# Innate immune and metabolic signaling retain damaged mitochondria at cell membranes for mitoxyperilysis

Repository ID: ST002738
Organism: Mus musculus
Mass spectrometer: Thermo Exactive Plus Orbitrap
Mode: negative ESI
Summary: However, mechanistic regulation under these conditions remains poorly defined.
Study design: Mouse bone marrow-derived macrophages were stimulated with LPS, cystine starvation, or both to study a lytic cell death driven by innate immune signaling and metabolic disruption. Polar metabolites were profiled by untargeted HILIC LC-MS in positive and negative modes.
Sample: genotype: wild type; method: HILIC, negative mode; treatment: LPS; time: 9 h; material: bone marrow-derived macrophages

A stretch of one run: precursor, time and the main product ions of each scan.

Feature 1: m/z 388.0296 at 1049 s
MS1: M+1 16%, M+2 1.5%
59.0133   796,
60.0167   180,
141.0171   999,
142.0204   649

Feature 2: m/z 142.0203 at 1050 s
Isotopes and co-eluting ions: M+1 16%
59.0133   999,
60.0167   986,
142.0205   18

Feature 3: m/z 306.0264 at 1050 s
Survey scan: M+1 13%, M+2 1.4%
59.0133   999,
60.0167   325,
141.0171   420,
142.0204   399

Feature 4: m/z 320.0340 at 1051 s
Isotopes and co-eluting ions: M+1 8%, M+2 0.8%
59.0133   253,
74.0244   999,
141.0171   119,
156.0280   330

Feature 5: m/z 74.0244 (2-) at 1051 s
74.0244   999

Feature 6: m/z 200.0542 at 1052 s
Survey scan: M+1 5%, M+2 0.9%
72.0087   22,
74.0244   327,
118.0511   999

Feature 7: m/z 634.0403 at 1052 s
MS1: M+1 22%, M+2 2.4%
59.0133   227,
60.0166   28,
141.0171   999,
142.0204   330,
223.0202   30,
224.0235   20

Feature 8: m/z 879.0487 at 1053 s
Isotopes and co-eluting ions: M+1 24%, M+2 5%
141.0171   999,
223.0202   121,
305.0233   37

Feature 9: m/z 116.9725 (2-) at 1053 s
51.6574   12,
53.1820   12,
53.8324   14,
59.0133   999,
61.6643   13,
69.6823   14,
71.5572   17,
72.3218   14,
73.0292   270,
105.9140   15,
108.1595   14,
116.9725   108,
120.9588   14,
123.8492   16,
126.5828   15,
126.8981   15,
127.6343   17,
134.7019   15

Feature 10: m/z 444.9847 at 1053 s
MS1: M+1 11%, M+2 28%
59.0133   68,
116.9726   999,
141.0171   132,
221.0670   10

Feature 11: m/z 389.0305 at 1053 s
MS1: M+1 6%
59.0133   845,
60.0167   88,
61.0176   187,
141.0171   999,
142.0204   212,
143.0213   554

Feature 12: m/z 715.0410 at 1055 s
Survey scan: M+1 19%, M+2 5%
59.0133   141,
141.0170   999,
223.0201   64

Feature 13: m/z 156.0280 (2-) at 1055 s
59.0133   88,
74.0244   999

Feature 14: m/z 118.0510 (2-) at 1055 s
72.0088   77,
74.0244   999,
118.0511   218

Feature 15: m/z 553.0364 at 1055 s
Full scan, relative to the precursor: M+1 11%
59.0133   278,
60.0166   25,
61.0176   33,
141.0171   999,
142.0204   177,
143.0212   290,
223.0201   14,
225.0247   10

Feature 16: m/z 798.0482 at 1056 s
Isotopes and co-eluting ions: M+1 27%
59.0133   139,
60.0166   14,
141.0171   999,
142.0204   241,
223.0201   76,
224.0236   32,
305.0233   12

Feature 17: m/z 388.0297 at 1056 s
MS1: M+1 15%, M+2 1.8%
59.0133   780,
60.0167   185,
141.0171   999,
142.0204   621

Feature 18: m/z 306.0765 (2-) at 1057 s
58.0293   38,
59.0133   591,
60.0167   199,
74.0244   180,
86.0246   85,
99.0564   176,
127.0514   44,
128.0355   531,
135.0565   38,
141.0171   257,
141.0672   57,
142.0204   237,
143.0464   999,
145.0620   44,
146.0461   83,
153.0671   66,
160.0075   175,
166.0988   47,
167.0464   76,
177.0342   60,
179.0464   148,
181.0622   36,
185.0569   30,
198.0885   32,
210.0886   159,
242.0783   33,
254.0781   51,
272.0887   41

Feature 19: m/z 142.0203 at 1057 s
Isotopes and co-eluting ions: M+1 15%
59.0133   999,
60.0167   985,
142.0205   15

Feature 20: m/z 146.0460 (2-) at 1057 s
85.0293   10,
102.0561   999,
128.0355   543,
146.0461   480

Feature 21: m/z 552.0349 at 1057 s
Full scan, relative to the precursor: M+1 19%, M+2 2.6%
59.0133   268,
60.0166   44,
141.0171   999,
142.0203   381,
223.0200   16,
224.0235   14

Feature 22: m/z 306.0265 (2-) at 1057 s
58.0293   46,
59.0133   442,
60.0166   141,
74.0244   182,
86.0246   93,
87.0562   32,
99.0564   186,
127.0514   41,
128.0354   549,
135.0566   33,
141.0171   181,
141.0671   70,
142.0204   165,
143.0463   999,
145.0620   41,
146.0460   95,
153.0671   78,
160.0075   176,
166.0988   44,
167.0463   78,
177.0341   64,
179.0464   144,
181.0620   43,
198.0887   36,
210.0886   176,
242.0785   39,
254.0786   58,
272.0887   34

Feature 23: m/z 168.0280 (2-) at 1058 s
57.8695   8,
72.0087   7,
98.0248   8,
100.0405   495,
102.0561   8,
112.0017   7,
138.0174   9,
140.0331   149,
142.0487   40,
150.0175   20,
168.0280   999

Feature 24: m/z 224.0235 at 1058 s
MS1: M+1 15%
59.0133   999,
60.0167   465,
141.0171   123,
141.9946   19,
142.0204   239

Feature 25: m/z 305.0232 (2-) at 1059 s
59.0133   999,
141.0171   638

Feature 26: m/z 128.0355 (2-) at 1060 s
82.0297   5,
91.6314   11,
91.6346   10,
128.0355   999

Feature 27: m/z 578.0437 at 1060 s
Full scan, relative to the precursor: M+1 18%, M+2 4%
59.0133   20,
141.0171   32,
168.0280   418,
250.0310   999,
332.0343   28

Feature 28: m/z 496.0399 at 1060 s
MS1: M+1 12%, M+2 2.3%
59.0133   31,
141.0171   29,
168.0280   825,
250.0310   999

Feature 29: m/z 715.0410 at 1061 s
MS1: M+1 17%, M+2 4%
59.0133   139,
141.0171   999,
223.0202   60

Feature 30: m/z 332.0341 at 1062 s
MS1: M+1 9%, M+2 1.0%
59.0133   12,
168.0280   999,
250.0310   103

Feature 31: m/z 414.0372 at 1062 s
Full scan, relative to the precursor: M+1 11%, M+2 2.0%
59.0133   19,
141.0170   12,
168.0280   999,
250.0310   539

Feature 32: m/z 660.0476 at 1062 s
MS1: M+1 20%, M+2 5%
59.0133   25,
141.0171   45,
168.0280   267,
250.0309   999,
332.0343   71

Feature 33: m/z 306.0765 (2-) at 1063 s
58.0293   50,
59.0133   971,
60.0167   292,
74.0244   184,
86.0246   93,
99.0564   169,
101.0721   33,
127.0514   38,
128.0355   504,
135.0565   36,
141.0171   368,
141.0671   69,
142.0204   362,
143.0464   999,
145.0620   43,
146.0460   77,
153.0671   62,
160.0076   160,
166.0988   45,
167.0464   70,
177.0342   49,
179.0465   150,
181.0620   43,
185.0569   41,
210.0886   151,
242.0785   37,
254.0785   50,
272.0891   41

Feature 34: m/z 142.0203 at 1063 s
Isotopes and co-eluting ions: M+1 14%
59.0133   999,
60.0167   921,
142.0191   19

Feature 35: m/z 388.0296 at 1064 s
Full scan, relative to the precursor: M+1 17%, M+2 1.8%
59.0133   778,
60.0167   180,
141.0171   999,
142.0204   647

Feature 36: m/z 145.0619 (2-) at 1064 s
58.0293   34,
67.0297   14,
74.0244   105,
82.0296   28,
84.0453   133,
86.0246   23,
91.6319   11,
99.0564   29,
101.0721   126,
102.0561   84,
109.0408   274,
125.0359   11,
127.0514   999,
128.0355   349,
145.0621   968

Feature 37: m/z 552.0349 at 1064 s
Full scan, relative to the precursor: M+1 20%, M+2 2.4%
59.0133   277,
60.0166   42,
141.0171   999,
142.0204   391,
223.0201   16,
224.0235   13

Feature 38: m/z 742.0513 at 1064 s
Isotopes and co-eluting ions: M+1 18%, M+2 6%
59.0133   23,
141.0171   67,
168.0280   186,
250.0309   999,
332.0343   140

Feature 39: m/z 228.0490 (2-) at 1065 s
100.0406   20,
102.0561   91,
102.0754   18,
109.0407   20,
110.0442   41,
127.0514   116,
128.0354   127,
128.0485   37,
128.0547   296,
129.0388   69,
145.0620   458,
146.0461   322,
146.0591   151,
146.0652   999,
168.0280   347

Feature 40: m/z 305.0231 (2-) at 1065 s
59.0133   999,
141.0171   601

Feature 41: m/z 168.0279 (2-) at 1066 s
72.0086   9,
98.0248   9,
100.0405   506,
102.0561   9,
112.0017   13,
138.0173   9,
140.0331   152,
142.0486   44,
150.0173   21,
168.0280   999

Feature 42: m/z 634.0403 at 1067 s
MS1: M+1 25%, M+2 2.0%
59.0133   226,
60.0166   28,
141.0171   999,
142.0204   316,
223.0201   33,
224.0235   18

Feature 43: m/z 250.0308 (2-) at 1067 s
100.0404   28,
140.0331   15,
168.0280   999

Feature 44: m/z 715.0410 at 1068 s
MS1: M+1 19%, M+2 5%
59.0133   144,
141.0171   999,
223.0201   60,
304.9398   13,
386.9431   18

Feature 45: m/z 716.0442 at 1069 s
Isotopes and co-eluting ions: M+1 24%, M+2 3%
59.0133   167,
60.0166   21,
141.0171   999,
142.0204   281,
223.0202   54,
224.0236   27,
304.9399   14,
386.9430   15,
387.9467   11

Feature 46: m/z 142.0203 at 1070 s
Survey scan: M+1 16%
59.0133   999,
60.0167   979,
142.0204   16

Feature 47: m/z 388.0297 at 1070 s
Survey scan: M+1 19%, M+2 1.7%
59.0133   815,
60.0167   193,
141.0171   999,
142.0204   645

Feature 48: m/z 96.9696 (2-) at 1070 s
78.9588   999,
96.9696   229

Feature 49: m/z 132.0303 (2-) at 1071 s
71.0135   115,
72.0087   22,
88.0403   999,
114.0197   59,
115.0038   298,
132.0303   537

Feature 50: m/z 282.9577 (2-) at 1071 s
59.0133   401,
78.9588   999,
118.9695   19,
141.0171   37,
200.9549   777

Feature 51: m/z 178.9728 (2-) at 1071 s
78.9588   208,
96.9696   999
